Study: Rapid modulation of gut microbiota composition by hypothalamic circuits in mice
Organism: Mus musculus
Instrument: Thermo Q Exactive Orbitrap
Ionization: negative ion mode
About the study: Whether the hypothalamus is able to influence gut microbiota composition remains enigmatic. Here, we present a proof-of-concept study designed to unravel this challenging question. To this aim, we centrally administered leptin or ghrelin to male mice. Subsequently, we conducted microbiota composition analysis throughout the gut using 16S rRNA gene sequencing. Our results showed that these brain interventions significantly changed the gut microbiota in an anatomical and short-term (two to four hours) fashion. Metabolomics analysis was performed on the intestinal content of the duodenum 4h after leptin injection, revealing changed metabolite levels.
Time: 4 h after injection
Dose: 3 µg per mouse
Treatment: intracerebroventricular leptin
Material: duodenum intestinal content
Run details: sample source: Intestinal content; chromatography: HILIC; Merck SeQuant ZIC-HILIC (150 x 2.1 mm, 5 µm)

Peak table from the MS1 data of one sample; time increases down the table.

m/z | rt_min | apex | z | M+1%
137.0255 | 4.81 | 3.8e4 | - | -
128.0189 | 4.81 | 3.2e4 | - | -
158.0107 | 4.81 | 3.2e4 | - | -
250.0680 | 4.86 | 5.5e5 | - | -
146.0293 | 4.86 | 4.7e5 | - | -
136.8644 | 4.86 | 3.1e5 | - | -
350.1279 | 4.86 | 2.4e5 | - | -
329.0812 | 4.86 | 2.4e5 | - | -
223.0498 | 4.86 | 2.3e5 | - | -
157.0284 | 4.86 | 2.0e5 | - | -
167.0571 | 4.86 | 1.7e5 | - | -
702.3659 | 4.86 | 1.7e5 | 1 | 44
96.0099 | 4.86 | 1.7e5 | - | -
183.0052 | 4.86 | 1.3e5 | - | -
507.2226 | 4.86 | 1.2e5 | - | -
186.0781 | 4.86 | 1.1e5 | - | -
142.9997 | 4.86 | 1.1e5 | - | -
281.0535 | 4.86 | 9.2e4 | - | -
124.0164 | 4.86 | 9.1e4 | - | -
225.0464 | 4.86 | 8.3e4 | - | -
82.9465 | 4.86 | 8.2e4 | - | -
138.0209 | 4.86 | 8.2e4 | - | -
241.0124 | 4.86 | 7.8e4 | - | -
127.0162 | 4.86 | 7.4e4 | - | -
528.2992 | 4.86 | 7.3e4 | - | -
493.1424 | 4.86 | 6.9e4 | - | -
156.0062 | 4.86 | 6.9e4 | - | -
139.0048 | 4.86 | 6.8e4 | - | -
308.0811 | 4.86 | 6.8e4 | - | -
430.2082 | 4.86 | 6.7e4 | - | -
118.9054 | 4.86 | 6.5e4 | - | -
417.1993 | 4.86 | 6.4e4 | - | -
145.0631 | 4.86 | 6.1e4 | - | -
165.0315 | 4.86 | 6.1e4 | - | -
126.9062 | 4.86 | 5.9e4 | - | -
721.5036 | 4.86 | 5.3e4 | - | -
169.0629 | 4.86 | 5.0e4 | - | -
110.9770 | 4.86 | 5.0e4 | - | -
236.0603 | 4.86 | 5.0e4 | - | -
153.0204 | 4.86 | 4.4e4 | - | -
311.1685 | 4.86 | 4.3e4 | - | -
212.9996 | 4.86 | 4.3e4 | - | -
221.0306 | 4.86 | 4.2e4 | - | -
723.4986 | 4.86 | 3.9e4 | - | -
171.0675 | 4.86 | 3.5e4 | - | -
150.0362 | 4.86 | 3.4e4 | - | -
163.0161 | 4.86 | 3.2e4 | - | -
154.0270 | 4.86 | 3.1e4 | - | -
137.9764 | 4.86 | 2.8e4 | - | -
157.0518 | 4.86 | 2.5e4 | - | -
431.1920 | 4.86 | 2.3e4 | - | -
80.9752 | 4.92 | 7.2e5 | - | -
134.8663 | 4.92 | 6.7e5 | - | -
124.9562 | 4.92 | 5.0e5 | - | -
103.0047 | 4.92 | 3.8e5 | - | -
231.9319 | 4.92 | 3.4e5 | - | -
122.9771 | 4.92 | 3.2e5 | - | -
180.9822 | 4.92 | 3.0e5 | - | -
129.0206 | 4.92 | 2.8e5 | - | -
169.0516 | 4.92 | 2.8e5 | - | -
182.0467 | 4.92 | 2.6e5 | - | -
217.0835 | 4.92 | 2.5e5 | - | -
133.0155 | 4.92 | 2.5e5 | - | -
154.9997 | 4.92 | 2.1e5 | - | -
440.1695 | 4.92 | 2.1e5 | 1 | 28
530.2789 | 4.92 | 1.9e5 | 1 | 50
245.1143 | 4.92 | 1.8e5 | - | -
237.0255 | 4.92 | 1.8e5 | - | -
144.9930 | 4.92 | 1.8e5 | - | -
207.0517 | 4.92 | 1.6e5 | - | -
239.0774 | 4.92 | 1.6e5 | - | -
99.0096 | 4.92 | 1.6e5 | - | -
90.9805 | 4.92 | 1.4e5 | - | -
467.1889 | 4.92 | 1.4e5 | - | -
113.0005 | 4.92 | 1.4e5 | - | -
96.9610 | 4.92 | 1.4e5 | - | -
219.0148 | 4.92 | 1.3e5 | - | -
188.0571 | 4.92 | 1.2e5 | - | -
243.9923 | 4.92 | 1.2e5 | - | -
392.1748 | 4.92 | 1.2e5 | - | -
392.1386 | 4.92 | 1.1e5 | - | -
337.0388 | 4.92 | 1.1e5 | - | -
359.1574 | 4.92 | 9.9e4 | - | -
191.0203 | 4.92 | 9.7e4 | - | -
80.9656 | 4.92 | 9.6e4 | - | -
525.2693 | 4.92 | 9.5e4 | - | -
259.0221 | 4.92 | 9.4e4 | - | -
189.0415 | 4.92 | 9.1e4 | - | -
211.0020 | 4.92 | 8.4e4 | - | -
410.1677 | 4.92 | 8.3e4 | - | -
209.0673 | 4.92 | 8.2e4 | - | -
111.0101 | 4.92 | 7.8e4 | - | -
265.0858 | 4.92 | 7.7e4 | - | -
380.1747 | 4.92 | 7.5e4 | - | -
205.0360 | 4.92 | 7.4e4 | - | -
199.0385 | 4.92 | 7.4e4 | - | -
116.9084 | 4.92 | 7.0e4 | - | -
140.0114 | 4.92 | 6.7e4 | - | -
332.1463 | 4.92 | 6.6e4 | - | -
255.0095 | 4.92 | 6.6e4 | - | -
